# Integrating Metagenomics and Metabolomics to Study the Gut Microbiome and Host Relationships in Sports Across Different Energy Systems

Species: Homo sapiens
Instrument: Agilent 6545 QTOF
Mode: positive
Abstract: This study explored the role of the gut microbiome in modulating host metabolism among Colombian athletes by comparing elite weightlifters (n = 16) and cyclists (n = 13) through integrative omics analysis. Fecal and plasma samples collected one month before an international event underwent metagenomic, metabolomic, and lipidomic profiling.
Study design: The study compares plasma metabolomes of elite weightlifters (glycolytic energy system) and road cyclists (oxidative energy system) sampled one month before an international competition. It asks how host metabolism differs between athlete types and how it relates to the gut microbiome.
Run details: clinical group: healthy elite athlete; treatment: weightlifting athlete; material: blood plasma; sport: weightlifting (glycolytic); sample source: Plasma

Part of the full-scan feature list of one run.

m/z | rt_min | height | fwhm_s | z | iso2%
554.395 | 16.54 | 2.2e3 | 10 | - | -
792.670 | 16.54 | 2.1e3 | 13 | - | -
740.557 | 16.54 | 1.7e3 | 15 | - | -
826.588 | 16.54 | 1.7e3 | 6 | - | -
435.364 | 16.54 | 1.7e3 | 10 | - | -
669.495 | 16.54 | 1.5e3 | 6 | - | -
567.463 | 16.54 | 1.5e3 | 6 | - | -
547.520 | 16.56 | 4.7e3 | 7 | 1 | -
764.558 | 16.56 | 3.9e3 | 29 | - | -
340.393 | 16.56 | 2.4e3 | 22 | - | -
776.609 | 16.56 | 2.1e3 | 7 | - | -
332.353 | 16.56 | 1.8e3 | 28 | - | -
831.624 | 16.56 | 1.5e3 | 12 | - | -
870.652 | 16.57 | 2.3e3 | 21 | - | -
537.413 | 16.57 | 2.2e3 | 8 | - | -
69.070 | 16.57 | 2.1e3 | 6 | - | -
667.640 | 16.57 | 1.9e3 | 7 | - | -
858.558 | 16.57 | 1.6e3 | 10 | - | -
561.415 | 16.57 | 1.4e3 | 11 | - | -
920.690 | 16.59 | 5.2e3 | 6 | 1 | -
747.607 | 16.59 | 5.0e3 | 177 | - | -
263.237 | 16.59 | 4.5e3 | 6 | - | -
460.849 | 16.59 | 2.1e3 | 4 | - | -
740.523 | 16.59 | 2.0e3 | 27 | - | -
543.430 | 16.59 | 1.9e3 | 26 | - | -
774.659 | 16.59 | 1.8e3 | 9 | - | -
822.633 | 16.61 | 6.2e3 | 175 | - | -
686.202 | 16.61 | 4.3e3 | 41 | 1 | -
227.200 | 16.61 | 2.3e3 | 7 | - | -
727.627 | 16.61 | 1.8e3 | 20 | - | -
823.601 | 16.61 | 1.5e3 | 6 | - | -
876.664 | 16.62 | 6.5e3 | 6 | 1 | -
223.064 | 16.62 | 6.2e3 | 4 | - | -
304.228 | 16.62 | 5.3e3 | 4 | - | -
210.186 | 16.62 | 5.2e3 | 4 | - | -
692.620 | 16.62 | 3.1e3 | 9 | - | -
928.479 | 16.62 | 3.1e3 | 42 | 1 | -
793.640 | 16.62 | 1.9e3 | 8 | - | -
576.501 | 16.62 | 1.9e3 | 16 | - | -
920.471 | 16.62 | 1.7e3 | 10 | - | -
553.391 | 16.64 | 4.5e3 | 12 | - | -
356.071 | 16.64 | 2.9e3 | 6 | - | -
446.121 | 16.64 | 2.0e3 | 11 | - | -
429.089 | 16.64 | 2.0e3 | 22 | - | -
149.058 | 16.64 | 1.8e3 | 17 | - | -
425.306 | 16.66 | 7.7e3 | 4 | - | -
798.610 | 16.66 | 6.5e3 | 18 | - | -
685.204 | 16.66 | 5.2e3 | 43 | - | -
184.088 | 16.66 | 3.4e3 | 7 | - | -
565.568 | 16.66 | 2.8e3 | 48 | - | -
799.636 | 16.66 | 2.4e3 | 6 | - | -
816.646 | 16.66 | 2.2e3 | 12 | - | -
758.319 | 16.66 | 1.8e3 | 11 | - | -
826.624 | 16.67 | 3.1e3 | 30 | 1 | -
926.278 | 16.67 | 2.8e3 | 23 | - | -
119.086 | 16.67 | 2.3e3 | 12 | - | -
850.611 | 16.67 | 2.0e3 | 11 | - | -
816.703 | 16.67 | 2.0e3 | 12 | - | -
1037.781 | 16.67 | 1.4e3 | 10 | - | -
228.269 | 16.69 | 3.3e3 | 83 | - | -
150.027 | 16.69 | 3.1e3 | 61 | - | -
447.345 | 16.69 | 2.9e3 | 24 | - | -
279.094 | 16.69 | 2.5e3 | 96 | - | -
777.581 | 16.69 | 2.5e3 | 28 | - | -
824.612 | 16.69 | 2.3e3 | 10 | - | -
458.349 | 16.69 | 2.2e3 | 37 | - | -
283.263 | 16.69 | 2.1e3 | 12 | - | -
675.510 | 16.69 | 1.8e3 | 35 | - | -
878.699 | 16.69 | 1.5e3 | 11 | - | -
437.361 | 16.71 | 5.5e3 | 4 | - | -
425.364 | 16.71 | 5.2e3 | 17 | - | -
573.450 | 16.71 | 3.5e3 | 26 | - | -
155.070 | 16.71 | 3.5e3 | 12 | - | -
636.594 | 16.71 | 3.0e3 | 10 | - | -
149.036 | 16.71 | 2.9e3 | 21 | - | -
522.424 | 16.71 | 2.9e3 | 17 | - | -
121.028 | 16.71 | 2.6e3 | 46 | - | -
393.322 | 16.71 | 1.9e3 | 16 | - | -
819.641 | 16.71 | 1.8e3 | 9 | - | -
755.539 | 16.71 | 1.8e3 | 24 | - | -
496.421 | 16.72 | 5.6e3 | 10 | - | -
333.335 | 16.72 | 4.2e3 | 138 | - | -
399.251 | 16.72 | 2.0e3 | 32 | - | -
796.705 | 16.72 | 1.9e3 | 16 | - | -
799.567 | 16.72 | 1.9e3 | 8 | - | -
815.574 | 16.72 | 1.6e3 | 9 | - | -
523.436 | 16.74 | 8.9e3 | 11 | - | -
580.502 | 16.74 | 1.9e3 | 6 | - | -
878.482 | 16.74 | 1.9e3 | 11 | - | -
849.774 | 16.74 | 1.9e3 | 9 | - | -
501.378 | 16.74 | 1.8e3 | 6 | - | -
275.165 | 16.74 | 1.5e3 | 5 | - | -
299.351 | 16.76 | 6.2e3 | 88 | - | -
637.450 | 16.76 | 2.1e3 | 5 | - | -
556.444 | 16.76 | 1.6e3 | 5 | - | -
419.352 | 16.77 | 2.1e3 | 6 | - | -
924.353 | 16.77 | 1.8e3 | 12 | - | -
654.605 | 16.79 | 5.5e3 | 11 | 1 | -
435.348 | 16.79 | 4.5e3 | 6 | - | -
502.375 | 16.79 | 3.7e3 | 145 | 1 | -
748.579 | 16.79 | 3.2e3 | 54 | - | -
927.272 | 16.79 | 1.9e3 | 13 | - | -
304.334 | 16.79 | 1.8e3 | 55 | - | -
80.940 | 16.79 | 1.7e3 | 13 | - | -
515.372 | 16.81 | 5.6e3 | 4 | - | -
751.573 | 16.81 | 5.3e3 | 35 | - | -
251.201 | 16.81 | 4.9e3 | 5 | - | -
327.253 | 16.81 | 3.9e3 | 4 | - | -
802.594 | 16.81 | 2.1e3 | 10 | - | -
369.429 | 16.81 | 1.6e3 | 13 | - | -
684.204 | 16.82 | 8.4e3 | 44 | - | -
505.426 | 16.82 | 5.6e3 | 12 | - | -
497.422 | 16.82 | 5.3e3 | 6 | - | -
488.396 | 16.82 | 4.4e3 | 7 | 1 | -
524.442 | 16.82 | 3.3e3 | 11 | - | -
766.687 | 16.82 | 2.3e3 | 15 | - | -
851.500 | 16.82 | 2.2e3 | 22 | - | -
748.614 | 16.82 | 1.8e3 | 13 | - | -
865.521 | 16.82 | 1.7e3 | 10 | - | -
790.688 | 16.82 | 1.3e3 | 6 | - | -
637.502 | 16.84 | 9.1e3 | 6 | 1 | -
615.519 | 16.84 | 4.9e3 | 4 | - | -
184.087 | 16.84 | 4.1e3 | 8 | - | -
841.488 | 16.84 | 3.6e3 | 81 | - | -
327.382 | 16.84 | 3.5e3 | 115 | - | -
804.596 | 16.84 | 3.2e3 | 9 | 1 | -
543.403 | 16.84 | 2.8e3 | 19 | - | -
610.504 | 16.84 | 2.5e3 | 13 | - | -
794.724 | 16.84 | 2.0e3 | 20 | - | -
719.537 | 16.84 | 2.0e3 | 29 | - | -
933.511 | 16.84 | 1.9e3 | 40 | - | -
993.753 | 16.84 | 1.8e3 | 13 | - | -
540.448 | 16.85 | 6.5e3 | 10 | - | -
541.450 | 16.85 | 4.2e3 | 6 | - | -
674.506 | 16.85 | 3.7e3 | 58 | - | -
858.651 | 16.85 | 2.8e3 | 5 | - | -
102.091 | 16.85 | 2.2e3 | 41 | - | -
680.617 | 16.85 | 2.0e3 | 6 | - | -
898.611 | 16.85 | 1.9e3 | 19 | - | -
868.515 | 16.85 | 1.8e3 | 24 | - | -
1054.295 | 16.85 | 1.6e3 | 13 | - | -
105.070 | 16.85 | 1.6e3 | 12 | - | -
922.292 | 16.87 | 5.5e3 | 84 | - | -
721.557 | 16.87 | 2.2e3 | 32 | - | -
81.070 | 16.87 | 2.0e3 | 7 | - | -
1000.288 | 16.87 | 1.9e3 | 24 | - | -
890.500 | 16.87 | 1.6e3 | 6 | - | -
850.252 | 16.89 | 5.3e3 | 10 | 1 | 72
666.465 | 16.89 | 5.1e3 | 25 | - | -
686.440 | 16.89 | 5.0e3 | 21 | 1 | -
547.402 | 16.89 | 4.1e3 | 21 | - | -
776.579 | 16.89 | 4.1e3 | 59 | - | -
671.468 | 16.89 | 3.3e3 | 12 | - | -
950.477 | 16.89 | 3.1e3 | 32 | - | -
590.452 | 16.89 | 2.6e3 | 21 | - | -
823.602 | 16.89 | 2.3e3 | 4 | - | -
119.086 | 16.89 | 2.3e3 | 9 | - | -
734.615 | 16.89 | 2.2e3 | 8 | - | -
710.520 | 16.89 | 1.8e3 | 14 | - | -
283.263 | 16.90 | 4.9e3 | 5 | - | -
571.492 | 16.90 | 4.7e3 | 7 | - | -
299.258 | 16.90 | 3.7e3 | 7 | - | -
265.253 | 16.90 | 3.5e3 | 6 | - | -
738.573 | 16.90 | 3.4e3 | 24 | 1 | -
902.463 | 16.90 | 2.8e3 | 21 | - | -
317.269 | 16.90 | 2.6e3 | 4 | - | -
912.655 | 16.90 | 1.8e3 | 12 | - | -
384.346 | 16.90 | 1.4e3 | 8 | - | -
586.452 | 16.92 | 4.7e3 | 65 | - | -
897.456 | 16.92 | 3.2e3 | 62 | - | -
253.253 | 16.92 | 3.2e3 | 15 | - | -
878.481 | 16.92 | 2.3e3 | 10 | - | -
97.102 | 16.92 | 2.3e3 | 9 | - | -
1046.793 | 16.92 | 2.1e3 | 15 | - | -
927.331 | 16.92 | 1.9e3 | 14 | 3 | -
850.606 | 16.92 | 1.9e3 | 18 | - | -
123.117 | 16.92 | 1.8e3 | 4 | - | -
605.438 | 16.92 | 1.6e3 | 7 | - | -
978.762 | 16.92 | 1.5e3 | 6 | - | -
842.492 | 16.92 | 1.5e3 | 13 | - | -
584.476 | 16.94 | 5.6e3 | 10 | 1 | -
701.410 | 16.94 | 4.0e3 | 23 | 1 | -
607.432 | 16.94 | 2.8e3 | 17 | - | -
694.496 | 16.94 | 2.6e3 | 17 | - | -
998.289 | 16.94 | 2.4e3 | 19 | - | -
922.471 | 16.94 | 1.8e3 | 8 | - | -
803.597 | 16.94 | 1.7e3 | 17 | - | -
607.392 | 16.95 | 5.8e3 | 29 | 1 | -
932.508 | 16.95 | 3.1e3 | 58 | - | -
1037.281 | 16.95 | 2.5e3 | 44 | - | -
233.154 | 16.95 | 2.4e3 | 9 | - | -
587.440 | 16.95 | 2.0e3 | 9 | - | -
816.701 | 16.95 | 1.6e3 | 14 | - | -
764.594 | 16.97 | 4.8e3 | 52 | 1 | -
949.470 | 16.97 | 3.7e3 | 42 | - | -
778.568 | 16.97 | 2.6e3 | 10 | - | -
434.363 | 16.97 | 2.4e3 | 7 | - | -
507.428 | 16.97 | 2.3e3 | 4 | - | -
857.589 | 16.97 | 2.0e3 | 10 | - | -
726.571 | 16.99 | 8.6e3 | 5 | - | -
